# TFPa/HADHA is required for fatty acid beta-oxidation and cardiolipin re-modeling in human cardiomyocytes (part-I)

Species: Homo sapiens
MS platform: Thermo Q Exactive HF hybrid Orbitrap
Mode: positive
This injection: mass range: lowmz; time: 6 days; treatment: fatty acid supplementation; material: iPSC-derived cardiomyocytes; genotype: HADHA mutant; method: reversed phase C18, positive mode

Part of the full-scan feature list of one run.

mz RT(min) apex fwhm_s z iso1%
842.629 5.00 5.1e5 2 1 66
774.544 5.00 4.0e5 4 - -
822.540 5.00 4.0e5 4 - -
196.650 5.00 3.5e5 4 - -
778.571 5.00 3.4e5 4 - -
183.135 5.00 1.7e5 4 - -
807.069 5.01 5.6e5 3 - -
754.536 5.01 5.5e5 3 - -
691.511 5.01 4.0e5 4 - -
828.623 5.01 3.6e5 3 - -
479.392 5.01 2.9e5 3 - -
907.609 5.02 1.5e6 4 1 23
796.583 5.02 1.1e6 6 1 50
300.145 5.02 4.3e5 6 - -
743.577 5.02 3.8e5 3 - -
124.087 5.02 3.5e5 3 - -
149.020 5.02 3.0e5 3 - -
889.580 5.03 1.1e6 4 - -
736.527 5.03 4.2e5 5 - -
747.604 5.04 6.6e5 2 1 34
911.560 5.04 5.2e5 3 1 55
831.570 5.04 3.7e5 2 - -
200.074 5.04 3.5e5 3 - -
413.266 5.04 2.8e5 5 - -
350.254 5.04 2.6e5 2 - -
202.143 5.04 2.4e5 3 - -
302.144 5.04 2.1e5 3 - -
202.148 5.04 1.8e5 3 - -
188.055 5.04 2.7e5 4 - -
170.096 5.04 2.2e5 17 - -
596.608 5.05 1.5e6 3 1 34
890.583 5.05 6.4e5 4 - -
610.624 5.05 6.3e5 2 1 45
341.305 5.05 5.1e5 3 - -
554.562 5.05 4.2e5 2 - -
191.882 5.05 2.6e5 3 - -
810.502 5.05 2.4e5 3 - -
731.607 5.05 2.1e5 4 - -
822.601 5.05 1.9e5 3 - -
788.517 5.06 1.8e6 3 1 46
191.631 5.06 5.5e5 4 - -
191.636 5.06 5.5e5 4 - -
924.269 5.06 3.6e5 2 1 70
166.097 5.06 2.9e5 6 - -
762.581 5.06 2.7e5 2 - -
777.563 5.06 2.1e5 3 - -
809.634 5.06 1.5e5 2 - -
152.047 5.06 2.5e5 3 - -
191.891 5.07 5.8e5 4 - -
339.289 5.07 3.8e5 3 - -
191.887 5.07 2.8e5 3 - -
625.519 5.07 2.4e5 4 - -
191.640 5.08 1.2e6 5 - -
214.102 5.08 7.9e5 4 - -
191.645 5.08 6.7e5 5 - -
233.112 5.08 3.8e5 10 - -
214.032 5.08 1.6e5 5 - -
748.574 5.08 1.6e6 5 - -
232.119 5.08 9.7e5 21 - -
217.089 5.08 7.0e5 12 - -
236.074 5.08 6.9e5 19 - -
283.274 5.09 3.1e5 4 - -
212.074 5.10 3.3e5 2 - -
796.076 5.10 3.2e5 3 - -
447.347 5.10 3.0e5 5 - -
789.558 5.11 1.1e6 5 1 15
766.656 5.11 6.7e5 4 - -
784.694 5.11 6.5e5 4 - -
125.107 5.11 3.6e5 14 - -
191.896 5.11 3.2e5 5 - -
738.505 5.11 2.4e5 4 - -
186.639 5.11 1.5e5 4 - -
698.512 5.11 9.3e5 3 1 59
206.089 5.11 6.8e5 18 - -
770.509 5.11 4.5e5 4 - -
703.575 5.11 3.9e5 2 - -
167.034 5.11 3.2e5 7 - -
165.091 5.12 1.7e6 4 - -
478.389 5.12 1.3e6 9 1 38
198.144 5.12 9.1e5 4 - -
209.081 5.12 7.8e5 9 - -
932.621 5.12 7.3e5 3 - -
236.168 5.12 7.1e5 9 - -
772.548 5.12 7.0e5 3 1 52
191.070 5.12 6.3e5 4 - -
281.165 5.12 6.0e5 12 - -
121.028 5.12 3.9e5 3 - -
915.594 5.12 3.6e5 2 - -
762.529 5.12 3.0e5 4 - -
205.080 5.12 1.7e5 6 - -
203.637 5.12 1.5e5 3 - -
836.541 5.12 1.2e6 4 1 38
517.485 5.12 1.0e6 3 1 27
1052.708 5.12 6.2e5 3 - -
655.566 5.12 6.2e5 3 - -
198.150 5.12 6.0e5 4 - -
861.618 5.12 5.3e5 3 - -
198.395 5.12 4.3e5 4 - -
531.501 5.12 4.2e5 2 - -
198.400 5.12 2.6e5 4 - -
214.080 5.13 6.8e5 2 - -
492.404 5.14 4.2e5 4 - -
419.316 5.14 2.8e5 4 - -
532.504 5.14 2.7e5 2 - -
224.201 5.14 2.2e5 5 - -
156.113 5.15 9.4e5 18 - -
129.102 5.15 5.5e5 15 - -
822.600 5.15 4.7e5 5 - -
194.118 5.15 3.8e5 10 - -
764.520 5.15 9.3e5 4 1 49
202.903 5.15 2.3e5 5 - -
736.585 5.15 2.3e5 3 - -
138.091 5.15 2.2e5 20 - -
202.646 5.16 8.0e5 4 - -
202.652 5.16 4.6e5 4 - -
796.523 5.16 4.0e5 3 1 31
202.897 5.16 3.5e5 4 - -
139.123 5.16 3.4e5 10 - -
338.233 5.16 3.2e5 2 - -
195.123 5.16 2.7e5 7 - -
437.346 5.16 2.4e5 4 - -
142.004 5.16 2.3e5 5 - -
185.631 5.16 1.5e5 2 - -
228.105 5.17 2.7e5 6 - -
786.503 5.17 2.7e5 3 - -
819.570 5.17 1.5e5 3 - -
214.077 5.17 1.0e6 16 - -
352.248 5.17 3.5e5 4 - -
164.136 5.17 3.3e5 5 - -
213.231 5.17 2.3e5 2 - -
214.032 5.17 2.2e5 2 - -
214.953 5.17 1.5e5 3 - -
324.217 5.18 1.6e6 14 1 20
301.141 5.18 1.3e6 5 1 19
192.144 5.18 1.0e6 5 - -
764.556 5.18 8.7e5 3 1 38
230.140 5.18 4.0e5 13 - -
185.640 5.18 2.8e5 5 - -
187.057 5.18 2.6e5 9 - -
381.283 5.18 2.5e5 9 - -
185.645 5.18 1.5e5 3 - -
192.149 5.19 6.1e5 5 - -
192.395 5.19 4.5e5 5 - -
242.121 5.19 2.7e5 5 - -
282.279 5.20 1.7e5 15 - -
380.279 5.20 9.7e5 15 - -
144.175 5.20 5.1e5 17 - -
192.400 5.20 3.0e5 5 - -
195.157 5.20 2.8e5 8 - -
768.672 5.21 6.4e5 4 - -
436.342 5.21 4.1e5 13 - -
655.565 5.21 9.0e5 3 1 59
135.084 5.21 5.6e5 4 - -
258.097 5.21 2.3e5 2 - -
816.591 5.22 1.2e6 2 1 56
198.648 5.22 1.2e6 3 - -
932.621 5.22 9.4e5 3 1 67
198.653 5.22 7.3e5 3 - -
198.899 5.22 6.0e5 2 - -
198.904 5.22 3.7e5 2 - -
157.385 5.22 2.0e5 2 - -
219.047 5.23 6.1e5 5 - -
183.404 5.23 2.3e5 3 - -
732.532 5.24 8.0e5 3 - -
674.511 5.24 6.9e5 5 - -
159.030 5.24 5.0e5 10 - -
755.594 5.24 3.9e5 3 - -
886.630 5.24 3.7e5 2 - -
183.400 5.24 3.6e5 3 - -
708.023 5.24 2.0e5 2 - -
183.149 5.25 1.6e6 5 - -
732.685 5.25 1.1e6 4 - -
183.154 5.25 1.0e6 5 - -
756.382 5.25 3.0e5 2 - -
746.510 5.26 1.6e6 3 1 49
788.597 5.26 7.5e5 4 - -
180.159 5.26 5.9e5 12 - -
181.384 5.26 4.4e5 4 - -
196.148 5.27 1.1e6 4 - -
216.095 5.27 6.0e5 3 - -
523.519 5.27 5.0e5 3 - -
196.399 5.27 4.8e5 3 - -
798.599 5.27 4.7e5 4 - -
196.143 5.28 1.8e6 4 - -
181.128 5.28 1.7e6 4 - -
181.134 5.28 1.0e6 4 - -
196.393 5.28 8.6e5 4 - -
181.379 5.28 7.3e5 4 - -
583.508 5.28 5.2e5 3 - -
196.645 5.28 2.1e5 3 - -
484.282 5.28 4.8e5 6 - -
734.929 5.29 4.7e5 3 - -
187.638 5.30 1.5e6 4 - -
184.140 5.30 1.2e6 3 - -
710.829 5.30 1.2e6 4 - -
187.883 5.30 9.6e5 4 - -
746.060 5.30 9.0e5 2 - -
865.578 5.30 8.9e5 4 1 68
187.888 5.30 7.1e5 5 - -
609.523 5.30 6.5e5 2 - -
